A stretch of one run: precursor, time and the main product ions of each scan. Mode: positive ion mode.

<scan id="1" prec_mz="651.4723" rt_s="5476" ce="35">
<moz>619.4432 423.3516 271.1796 519.2684 633.5097 632.6035</moz>
<h>10000 1613 1538 1074 424 213</h>
</scan>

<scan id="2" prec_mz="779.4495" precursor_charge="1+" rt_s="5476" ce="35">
<moz>409.3024 761.5887 392.4202 760.9136 364.4291 391.4124 743.6536 537.2835 733.3902 350.3815 695.4990 519.4328 615.7491 747.7992 332.3983 762.4001 751.2022 264.3298 501.7663 635.5451 720.2297</moz>
<h>10000 4795 520 502 389 324 278 277 255 253 136 136 135 128 116 109 103 101 101 101 100</h>
</scan>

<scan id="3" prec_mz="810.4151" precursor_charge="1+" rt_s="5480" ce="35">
<moz>792.4213 717.6400 663.4489 331.2163 735.4356 645.4731 274.2043 681.3317 542.5177 519.4271 748.4454 517.4678 560.4625 303.2984 774.6093 522.4561 648.6528 716.9154 612.6307 662.5310 562.3570 483.5836 689.4798 680.3361 500.5271 627.6323 433.2839 501.4548</moz>
<h>10000 1554 1111 699 583 562 491 400 375 342 334 330 313 312 312 297 259 211 211 203 200 197 192 186 173 159 145 143</h>
</scan>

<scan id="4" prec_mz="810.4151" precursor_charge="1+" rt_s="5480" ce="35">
<moz>792.4254 793.4984 717.4814 663.4240 331.2430 735.4110 645.5018 274.1376 681.2560 648.5246 774.5723 542.4532 519.4681 517.4415 748.4965 664.4477 718.4699 483.5058 562.5747 303.2845 612.4588 560.4907 460.2936 689.5047 295.3344 310.1969 522.2119 289.0457</moz>
<h>10000 2114 2017 1731 984 768 651 611 557 499 451 443 385 370 362 311 310 303 286 281 269 258 241 230 212 204 196 187</h>
</scan>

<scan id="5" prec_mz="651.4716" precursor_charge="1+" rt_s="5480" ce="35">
<moz>619.4537 423.3734 271.1526 519.2403 633.6356 632.6457 591.3908</moz>
<h>10000 1786 1454 768 374 195 114</h>
</scan>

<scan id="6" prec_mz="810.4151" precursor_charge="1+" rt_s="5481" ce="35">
<moz>793.4572 794.4512 718.5423 664.4490 736.4288 646.4855 775.4957 543.4437 681.7139 663.5418 332.3165 331.2355 719.5674 649.5347 749.6379 518.3840 501.3966 484.4366 274.2140 483.4235 275.2758 613.6652 503.4629 665.3941 563.6072 460.6967 304.3274 648.4767</moz>
<h>10000 2642 1703 1281 602 514 499 443 389 358 356 349 340 322 309 287 272 271 264 263 260 260 243 235 215 214 207 198</h>
</scan>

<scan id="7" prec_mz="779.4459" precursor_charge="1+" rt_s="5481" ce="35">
<moz>409.3422 761.6144 760.8110 392.4002 364.2344 391.6898 355.4342 615.5742 733.3968 363.2155 537.3555 350.3874 719.4454 743.2714 591.4360 762.4800 348.3765 248.8175 689.7371 619.4555 732.7285 231.0779 294.0600 633.4250 597.9778</moz>
<h>10000 6294 525 521 420 386 264 222 206 193 175 161 159 154 144 143 142 125 117 117 113 112 110 107 102</h>
</scan>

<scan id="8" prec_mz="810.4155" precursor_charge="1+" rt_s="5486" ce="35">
<moz>792.6041 791.9297 663.3358 717.6542 735.4422 331.2785 542.5446 274.1857 648.5569 681.2711 645.4294 748.4583 517.4169 560.4793 519.5625 774.5980 482.4310 716.8261 303.2605 483.4217 522.3161 310.2215 689.5883 594.3797 612.5261 344.2914 415.3866 494.3815</moz>
<h>10000 2947 2026 1888 1154 869 676 636 599 575 566 532 504 473 433 407 405 400 352 279 266 257 249 225 214 201 199 196</h>
</scan>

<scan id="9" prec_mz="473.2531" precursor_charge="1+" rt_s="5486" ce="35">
<moz>296.2319 193.0849 340.2577 339.2050 297.2849 311.2065 381.2856 315.2447 314.1948 245.1600 455.2997 286.2428 273.1638 269.2630 227.1225 353.3618 199.0796 165.1824 363.3116 217.0752 367.2371 347.3231 377.2780 349.3420 185.1983 191.0566 229.2047 247.1835</moz>
<h>10000 7949 7090 6567 6479 6382 6260 6201 6191 5806 5649 5356 5352 5327 5073 4661 4458 4219 4160 4119 4048 3738 3721 3711 3674 3635 3613 3557</h>
</scan>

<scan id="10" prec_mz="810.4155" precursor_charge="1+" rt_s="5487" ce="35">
<moz>793.4251 718.5187 794.4722 664.4698 736.5195 646.3426 518.4437 775.5087 543.4855 749.7258 561.4051 649.5394 682.3558 663.5744 331.1842 274.1732 332.2618 717.7159 520.4556 690.6260 310.1678 681.5872 461.4138 517.4725 613.5502 304.2608 645.5060 303.3027</moz>
<h>10000 1556 1161 1137 680 559 399 396 374 353 352 343 342 338 335 279 264 256 228 224 209 192 189 186 178 175 174 166</h>
</scan>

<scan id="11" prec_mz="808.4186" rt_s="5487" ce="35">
<moz>790.7011 790.1011 715.5162 661.5015 496.5472 772.5270 733.5083 517.3309 643.3931 646.4427 679.0561 419.3887 274.0770 558.4733 301.2725 329.1313 458.3672 257.1713 457.5303 669.8600 515.4813 546.3188 432.7588 295.1456 644.7403 746.7457 429.4886 412.3431</moz>
<h>10000 4287 2396 1747 1696 1318 1060 912 811 789 750 635 631 529 511 458 436 417 410 398 393 350 349 348 344 324 316 308</h>
</scan>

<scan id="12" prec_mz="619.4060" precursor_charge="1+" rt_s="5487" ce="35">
<moz>423.3834 601.4304 425.4933 409.4296 600.7377 587.6949 424.7313 586.9995 569.7278 559.5522 411.2200 288.0869 561.4540 574.4106 545.1823 582.6483 572.8990 542.6216 418.8736 451.5070 499.5678 558.8804 478.8459 575.5608 377.4224 568.9410 427.3439 459.4258</moz>
<h>10000 9727 5278 4062 2881 2139 1300 981 894 870 808 672 589 586 544 518 490 485 477 459 456 431 427 426 417 415 385 383</h>
</scan>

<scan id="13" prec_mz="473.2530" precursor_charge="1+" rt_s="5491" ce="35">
<moz>314.2191 193.1958 340.2735 296.2346 367.2319 245.1425 273.1605 315.3120 311.2645 227.1465 269.2037 339.2362 297.2474 381.3882 247.1921 353.3169 286.1943 217.1581 165.1543 203.1450 201.1203 349.2247 243.1799 325.3764 287.2529 363.4138 159.0386 231.2804</moz>
<h>10000 8350 8218 7407 7104 7090 6890 6436 6147 5825 5703 5669 5659 5151 5112 5068 4829 4502 4421 4402 4355 4280 4270 4136 4014 3923 3918 3843</h>
</scan>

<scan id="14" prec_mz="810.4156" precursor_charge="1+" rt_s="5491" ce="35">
<moz>793.4284 664.4258 718.5300 794.5298 736.5005 646.4981 331.1294 682.1605 543.5445 749.6263 332.2451 775.5784 663.6437 649.6066 518.3821 274.1000 520.4336 460.3199 304.2650 484.5390 561.5128 717.8571 690.6128 310.0890 628.4346 519.5590 303.3228 415.2282</moz>
<h>10000 1216 1154 1105 745 489 432 416 411 407 401 371 309 309 303 293 266 262 245 236 229 229 204 185 179 168 164 157</h>
</scan>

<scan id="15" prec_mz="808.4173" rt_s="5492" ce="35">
<moz>790.3564 715.5247 496.5770 661.3163 733.5355 329.3435 678.7543 643.5175 458.3240 679.5377 515.3802 483.3754 772.5937 646.5765 274.1965 471.5135 419.4273 566.5782 591.5178 613.3015 558.5107 540.3967 771.8210 324.1949 764.6147 791.2549 269.1004 746.5517</moz>
<h>10000 2102 1715 1362 1117 643 569 543 438 424 418 405 390 388 366 357 340 305 302 298 286 278 269 268 257 254 236 235</h>
</scan>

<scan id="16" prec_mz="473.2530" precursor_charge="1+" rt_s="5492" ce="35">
<moz>193.0853 286.2255 339.3087 314.2273 245.1471 340.2693 273.1772 315.2534 297.2165 296.3306 381.3031 287.2818 227.1393 311.2473 367.3456 269.3232 248.1840 226.1209 217.1896 349.4127 247.1736 363.3244 353.3173 368.2437 175.1540 246.1807 295.6854 201.1235</moz>
<h>10000 8862 7500 7295 7290 7241 6987 6641 6230 6206 5977 5947 5542 5259 5059 4968 4854 4629 4626 4507 4409 4399 4312 4307 4255 4150 4055 3994</h>
</scan>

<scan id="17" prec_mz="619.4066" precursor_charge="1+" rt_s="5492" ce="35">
<moz>423.3306 601.6358 425.3246 409.3421 600.9291 587.6126 600.3242 424.2631 489.3176 569.6014 561.3621 289.3224 221.1935 531.5140 465.3016 583.7280 459.9727 602.6077 558.5480 559.5095 517.5515 429.3965 411.4587 543.6998 583.0306 377.3052 530.3538 385.3680</moz>
<h>10000 8394 7988 6870 4761 4758 1697 1550 1339 1241 1020 833 828 808 803 779 775 729 704 693 655 654 627 615 588 580 578 576</h>
</scan>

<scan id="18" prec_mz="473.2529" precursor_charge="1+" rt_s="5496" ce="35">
<moz>296.2612 192.9812 339.1821 245.1260 340.2568 314.2957 311.3454 315.3357 286.2892 297.2567 367.2728 227.1594 381.3903 273.1440 353.2621 199.1873 217.1058 203.0987 287.2889 247.1663 377.3806 349.2937 269.3283 165.1119 368.3334 191.1864 231.2302 455.3829</moz>
<h>10000 8433 8232 8159 8057 7842 7427 6304 6294 6270 6035 5991 5894 5747 5513 5479 5464 5176 5112 4812 4412 4307 4290 4194 4019 3940 3857 3792</h>
</scan>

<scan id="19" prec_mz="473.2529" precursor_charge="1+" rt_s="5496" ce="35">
<moz>314.2946 315.3036 193.1392 296.2752 340.2266 339.2247 227.0818 297.1862 273.1711 286.2038 287.2087 245.1418 367.1654 381.3119 248.2403 247.2568 368.3636 165.1455 353.2944 217.1566 269.2298 363.3592 325.3102 341.2902 203.1137 349.3181 393.4277 231.2152</moz>
<h>10000 9644 9316 8687 8438 8027 7695 7534 6821 6743 6299 6099 5425 5098 4922 4785 4668 4663 4612 4546 4526 4475 4443 4224 4055 3928 3774 3708</h>
</scan>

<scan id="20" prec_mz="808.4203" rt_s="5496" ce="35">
<moz>790.5038 715.5460 496.5101 661.5287 772.2474 733.5604 789.7003 679.5985 678.6201 329.3347 687.7234 643.5958 395.2692 540.5336 483.4440 646.5721 776.4325 520.2021 499.2439 403.9526 576.1115 763.5402 761.6973 516.5024 419.6754 644.6599 440.8397 746.4918</moz>
<h>10000 2263 1578 1112 932 875 848 799 753 660 537 504 479 461 411 385 366 355 352 346 341 338 330 324 304 300 286 281</h>
</scan>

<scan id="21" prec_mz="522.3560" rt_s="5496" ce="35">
<moz>184.0922 504.3887 337.2870 419.0648 448.2982 505.2531 475.6682 485.5226 506.1514 372.7117 390.4370 395.6688</moz>
<h>10000 7998 768 197 185 180 143 134 117 108 102 101</h>
</scan>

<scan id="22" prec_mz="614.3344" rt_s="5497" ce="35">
<moz>357.1207 596.4589 595.3600 358.0924 359.0521 597.4927 567.7610 568.5789 553.6270 269.0555 569.4338 463.2916 581.2891 365.4125 356.1256 355.1592 565.1679 598.6749 571.8212 578.3011 524.5373 286.0856 409.1173 532.1965 551.2334 583.5349 439.5020 573.4600</moz>
<h>10000 9004 6587 3137 3086 3066 2717 2407 2175 2000 1824 1785 1744 1682 1681 1494 1475 1406 1277 1262 1232 1179 1172 1172 1155 1147 1088 1085</h>
</scan>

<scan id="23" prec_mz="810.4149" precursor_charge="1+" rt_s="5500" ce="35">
<moz>792.4677 793.5963 717.4975 663.4456 735.4803 645.5441 331.2349 718.5287 681.2908 274.2193 519.5031 748.5618 517.4762 648.4225 560.5150 542.5785 303.1783 483.5139 664.5723 522.3388 774.5483 501.5875 646.5491 612.4284 518.5515 295.3146 562.5161 310.2751</moz>
<h>10000 2976 1597 1555 760 704 688 496 482 476 405 402 392 363 323 317 300 275 268 243 240 236 230 219 213 213 210 201</h>
</scan>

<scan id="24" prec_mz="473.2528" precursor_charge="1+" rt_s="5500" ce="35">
<moz>314.2704 193.0789 340.2878 296.2014 297.2385 245.1236 287.2555 339.2615 315.2657 368.3838 247.2261 311.2312 381.3324 273.1568 248.2539 353.3036 217.1519 203.1313 227.1531 367.2818 286.2274 246.1464 231.0955 229.1794 269.2375 243.2366 393.4273 201.1459</moz>
<h>10000 9717 8838 8662 7764 6899 6509 6460 5972 5605 5547 5493 5464 5444 5269 5166 5151 4980 4888 4753 4683 4553 4458 4346 4338 4121 4121 4070</h>
</scan>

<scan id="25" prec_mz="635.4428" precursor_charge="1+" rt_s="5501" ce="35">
<moz>425.3025 493.4227 617.4166 616.5715 494.3986 313.2970 591.5027 603.4116 589.5845 282.2306 423.4218 407.2141 599.6548</moz>
<h>10000 1470 976 843 472 280 255 243 198 167 130 118 109</h>
</scan>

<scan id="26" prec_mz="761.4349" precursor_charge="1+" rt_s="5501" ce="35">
<moz>409.3467 743.4207 391.3279 434.3975 392.3403 742.6201 365.4410 744.5068 701.3917 220.7693 252.1358 381.1659 715.7571 518.3285 615.4597 699.6571</moz>
<h>10000 839 605 367 265 182 179 164 129 127 122 121 119 117 110 102</h>
</scan>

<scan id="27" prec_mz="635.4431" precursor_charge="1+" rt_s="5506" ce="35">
<moz>425.2635 493.4298 616.5369 617.5490 494.5420 313.3716 591.3371 282.2505 577.1733 575.3445 407.2891 603.5809</moz>
<h>10000 1306 1233 724 561 321 210 165 142 136 120 108</h>
</scan>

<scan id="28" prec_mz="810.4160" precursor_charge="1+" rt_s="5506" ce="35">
<moz>792.4604 793.5505 663.4625 717.5325 735.5152 736.5338 331.2087 718.5500 664.5407 648.4587 681.3556 774.5474 649.5305 645.4500 483.5734 749.5536 689.4178 414.3323 612.5803 775.5620 542.5466 517.2877 310.2442 646.5731 748.5516 304.3597 690.4841 543.6779</moz>
<h>10000 5449 1578 1564 1064 830 786 746 630 561 514 490 488 466 458 453 447 422 374 372 343 338 337 331 326 323 298 297</h>
</scan>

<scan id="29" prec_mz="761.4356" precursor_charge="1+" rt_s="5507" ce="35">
<moz>409.3273 391.2930 743.5469 434.3750 742.5513 364.4004 744.5739 392.3509 726.6120 350.2692 254.1238 353.4346 253.1631 465.5208</moz>
<h>10000 729 422 327 280 265 229 226 157 151 145 114 107 104</h>
</scan>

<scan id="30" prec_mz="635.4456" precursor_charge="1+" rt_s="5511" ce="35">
<moz>425.4116 493.4360 616.5610 617.5383 494.5287 591.5065 592.6379 409.4642</moz>
<h>10000 1065 881 838 285 145 128 120</h>
</scan>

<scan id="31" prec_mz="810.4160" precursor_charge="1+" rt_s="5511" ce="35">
<moz>792.4195 791.7222 717.5162 663.5438 681.4130 735.4555 331.1870 645.4960 612.4014 689.5668 630.3472 774.5152 517.3312 748.5897 501.5402 483.4398 648.5710 542.3777 274.1487 467.4555 560.5915 500.4141 519.5972 558.5717 793.3470 522.4004 662.6775 303.3553</moz>
<h>10000 1838 1735 1544 1143 1036 867 770 737 646 577 561 540 532 497 475 414 391 384 383 364 355 339 327 314 307 300 283</h>
</scan>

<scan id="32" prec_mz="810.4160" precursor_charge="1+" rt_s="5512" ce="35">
<moz>792.4971 793.5337 717.5016 663.5290 735.6035 681.2215 331.2355 612.5572 501.5497 645.5095 689.7729 648.5144 517.5095 736.4372 274.1822 718.5988 748.7662 664.4321 483.5461 646.5049 682.1571 432.1093 542.4407 568.4714 730.5094 774.6098 500.4410 414.4933</moz>
<h>10000 5054 1672 1490 1405 1284 1270 1005 994 919 746 745 696 670 662 569 546 545 520 507 488 482 451 440 407 368 361 356</h>
</scan>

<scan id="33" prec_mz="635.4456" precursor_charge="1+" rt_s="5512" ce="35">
<moz>425.3091 426.3106 617.5372 618.4904 494.5514</moz>
<h>10000 2776 633 429 297</h>
</scan>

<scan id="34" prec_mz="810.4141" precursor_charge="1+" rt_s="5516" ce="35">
<moz>792.4555 791.6279 663.4509 717.5027 735.5035 748.6495 501.5167 558.5888 689.5188 680.8828 773.7960 645.6518 612.4440 716.8713 331.3028 497.5626 681.6315 774.6181 400.4880 496.4896 764.4545 648.6324 542.4954 483.4586 514.6167 274.2092 679.8881 630.4725</moz>
<h>10000 2476 2163 1810 1425 977 801 706 695 685 657 654 645 575 542 530 500 453 442 437 426 417 406 395 388 372 358 350</h>
</scan>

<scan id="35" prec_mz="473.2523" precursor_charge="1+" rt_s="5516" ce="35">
<moz>455.3685 314.3160 363.2654 273.2303 381.4054 311.3100 245.1874 269.2838 340.2969 227.1393 454.2187 287.2840 315.2392 193.1492 321.2169 339.3585 286.1683 296.2401 409.1625 217.1768 377.4531 199.0253 191.1700 243.0952 271.1753 445.3551 247.2052 313.1976</moz>
<h>10000 4778 3906 3745 3701 3528 3494 3301 3289 3191 3123 2678 2637 2627 2561 2480 2400 2396 2390 2380 2327 2271 2220 2211 2174 2137 2076 2047</h>
</scan>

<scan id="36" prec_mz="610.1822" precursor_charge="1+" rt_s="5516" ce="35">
<moz>355.1719 267.0784 281.1774 221.1136 591.5190 592.4554 284.9731 371.2546 489.2186 577.1888 415.1326 543.5683 251.0709 549.4603 547.5416 581.5312 339.1874 419.1235 328.6888 573.4455 298.7278 535.4800 550.8074 576.4617 479.4772 401.2635 477.4507</moz>
<h>10000 1865 1106 718 571 554 406 341 303 246 223 195 181 175 172 153 148 138 134 129 121 118 117 115 110 109 101</h>
</scan>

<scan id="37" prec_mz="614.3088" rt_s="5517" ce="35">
<moz>568.1622 595.6074 358.2677 596.6628 356.3842 357.1483 597.3862 283.2313 281.2203 578.5970 569.5557 553.4603 359.1851 223.1139 539.2738 339.1705 582.5334 464.3672 537.5834 538.3925 486.4086 222.2126 266.9936 570.5768 269.1022 484.3884 581.4626 207.0634</moz>
<h>10000 6582 5015 4783 3699 2971 2394 1901 1624 1560 1508 1460 1398 1307 1271 1139 1122 1093 1028 956 952 914 884 875 857 839 815 745</h>
</scan>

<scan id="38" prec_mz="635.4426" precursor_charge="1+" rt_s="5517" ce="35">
<moz>425.3354 426.4645 617.7337 494.4851 618.6069 495.5133 589.9006 575.5059</moz>
<h>10000 2878 1216 418 414 171 102 100</h>
</scan>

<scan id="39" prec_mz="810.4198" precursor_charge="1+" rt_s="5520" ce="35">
<moz>792.6562 791.9534 663.4844 717.5762 774.5670 735.5475 681.4305 274.0025 566.4415 630.4331 519.4089 748.6956 612.3884 497.5079 648.3812 680.3593 775.3144 483.4354 645.6171 327.2678 501.5141 671.5754 627.4503 689.5728 562.4810 598.2761 673.6320 542.3607</moz>
<h>10000 4282 2556 2068 1292 1062 987 928 795 757 734 728 671 547 544 544 540 527 506 464 437 434 427 425 396 386 367 367</h>
</scan>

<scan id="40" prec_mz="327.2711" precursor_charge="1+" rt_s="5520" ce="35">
<moz>310.2705 309.2535 249.1725 213.0556 129.0603 227.0739 292.3599 214.2061 291.3250 228.1813 169.1193 110.9621 155.1160 281.3060 299.2139 300.3237 143.0275 141.0626 157.0542 109.0993 95.0677 282.2493 183.0931 156.0428 97.0162 171.1317 123.0887 131.0542</moz>
<h>10000 9717 909 906 817 685 647 574 556 495 470 458 445 417 416 390 367 354 354 327 317 301 296 285 285 285 282 275</h>
</scan>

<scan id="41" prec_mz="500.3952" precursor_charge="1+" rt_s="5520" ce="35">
<moz>482.4916 236.2402 397.3875</moz>
<h>10000 873 115</h>
</scan>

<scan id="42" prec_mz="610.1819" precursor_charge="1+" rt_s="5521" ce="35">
<moz>355.1794 267.0308 281.1566 591.3694 221.0768 592.4520 285.0578 370.9650 549.4461 415.3210 551.4221 577.2749 339.1161 573.3826 593.2967 251.1064 581.5974 521.5369 268.8849 507.5119 550.4266 576.5784 437.4462 249.0528 495.3398 421.4583 480.5157 565.7015</moz>
<h>10000 2147 1017 769 530 439 373 335 305 285 273 219 193 157 149 144 141 137 133 127 125 122 114 112 109 105 104 102</h>
</scan>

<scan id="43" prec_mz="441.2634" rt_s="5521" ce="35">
<moz>407.3235 423.4314 424.3399 297.3030 406.4129 405.3385 422.5195 315.3058 367.8108 239.1344 213.2470 377.3994 395.3849 396.3431 296.2043 295.2752 381.3021 387.2556 408.2847 383.2095 192.9678 340.1839 293.3000 235.2340 313.2473 308.9876 241.1761 271.0718</moz>
<h>10000 2340 1078 1020 888 782 734 525 521 409 317 275 266 252 226 223 215 210 194 153 144 143 143 141 137 136 135 129</h>
</scan>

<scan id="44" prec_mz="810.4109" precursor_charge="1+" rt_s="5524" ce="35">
<moz>792.6380 717.5695 791.7245 612.5790 663.4548 735.5141 680.3629 748.5961 500.6009 501.5352 648.2693 630.3913 421.4618 645.5034 331.3409 707.5198 613.4622 376.3415 627.5073 782.3311 566.7315 681.2553 673.5439 671.3233 568.8087 542.4198 277.2718 774.6459</moz>
<h>10000 2671 2539 1305 1178 788 778 771 666 586 565 550 515 435 433 427 419 404 384 381 379 372 357 357 345 326 326 326</h>
</scan>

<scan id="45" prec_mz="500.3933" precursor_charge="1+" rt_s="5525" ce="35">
<moz>482.5016 236.2033</moz>
<h>10000 1008</h>
</scan>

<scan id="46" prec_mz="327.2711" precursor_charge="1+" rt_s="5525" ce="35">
<moz>310.2719 309.2513 249.2516 129.0411 213.0425 143.0721 214.2016 227.1719 155.1169 291.3307 281.1466 299.3170 95.0121 292.3642 156.1381 109.1140 199.1479 111.1192 300.3632 123.0802 140.9606 131.0047 97.0304 228.1907 129.9734 117.0454 157.0294 169.1504</moz>
<h>10000 9697 812 772 762 739 654 588 565 552 525 482 444 426 414 411 396 396 370 338 316 312 305 300 255 241 233 228</h>
</scan>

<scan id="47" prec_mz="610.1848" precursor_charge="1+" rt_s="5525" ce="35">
<moz>355.2184 267.0772 281.1618 591.4079 371.0838 221.0747 285.0935 549.3956 592.2852 577.1653 415.0605 535.3299 298.9312 269.2244 592.9473 489.1833 574.1827 391.4598 565.5080 265.1432 437.5186 343.2919 469.3995 511.5081 573.0995</moz>
<h>10000 1714 1102 773 569 522 385 329 325 284 191 180 179 158 135 132 131 123 116 115 115 111 106 105 104</h>
</scan>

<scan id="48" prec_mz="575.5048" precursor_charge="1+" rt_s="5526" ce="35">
<moz>557.1232 557.7842 517.2059 558.7265 532.5346 313.3568 445.3290 297.3651 501.3461 238.7291 539.3378 515.2785 385.1594 310.9913 419.8695 175.1105 413.3235 529.6540 389.3350 543.5526 361.3693 487.3293 488.9679 375.2814 369.3686 347.3610 513.4853 329.2791</moz>
<h>10000 4631 4094 3440 2546 2522 2229 2117 2069 2019 2017 2003 1881 1787 1783 1713 1531 1425 1384 1335 1318 1313 1306 1285 1241 1169 1152 1122</h>
</scan>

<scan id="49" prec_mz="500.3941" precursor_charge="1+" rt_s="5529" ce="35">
<moz>482.4538 236.2425 483.3375</moz>
<h>10000 1052 120</h>
</scan>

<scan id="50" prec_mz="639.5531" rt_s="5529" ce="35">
<moz>621.5672 389.3477 406.9089 620.7360 371.3798 611.7691 387.2558 369.3586 465.4257 603.1805 393.2281 607.5450 604.3222 581.3597 579.4621 341.3140 594.6167 565.5599 427.4227 557.2272 487.3059 235.2283 373.3591 552.2999 567.4210 435.5103 458.3267 297.3274</moz>
<h>10000 6323 3806 2418 1771 1715 1600 1100 1067 928 877 865 862 854 784 740 720 663 623 602 583 554 538 535 534 534 530 507</h>
</scan>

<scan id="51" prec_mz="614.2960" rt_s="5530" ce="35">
<moz>568.2859 357.1573 358.1023 596.4616 359.2405 597.3016 553.5443 356.0065 595.4722 581.3796 567.4973 538.9604 221.0806 539.9286 253.0059 407.2854 515.8664 540.6284 499.7656 270.1299 400.7206 545.4446 283.1754 577.4799 483.4509 557.3922 582.7147 509.1997</moz>
<h>10000 8516 7046 6006 5972 4827 4380 3872 3630 3169 2917 2068 2043 2024 1997 1843 1798 1752 1740 1670 1644 1603 1583 1571 1561 1541 1483 1477</h>
</scan>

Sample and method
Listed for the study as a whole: Petroselinum crispum, blank sample
Mass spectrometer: LTQ-FT (Thermo Fisher Scientific)
Run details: treatment: cultivation shelf grown, 34S labeled; tissue: root; organism: Petroselinum crispum; cultivar: Paramount
Title: LC-MS analysis of parsley
Accession: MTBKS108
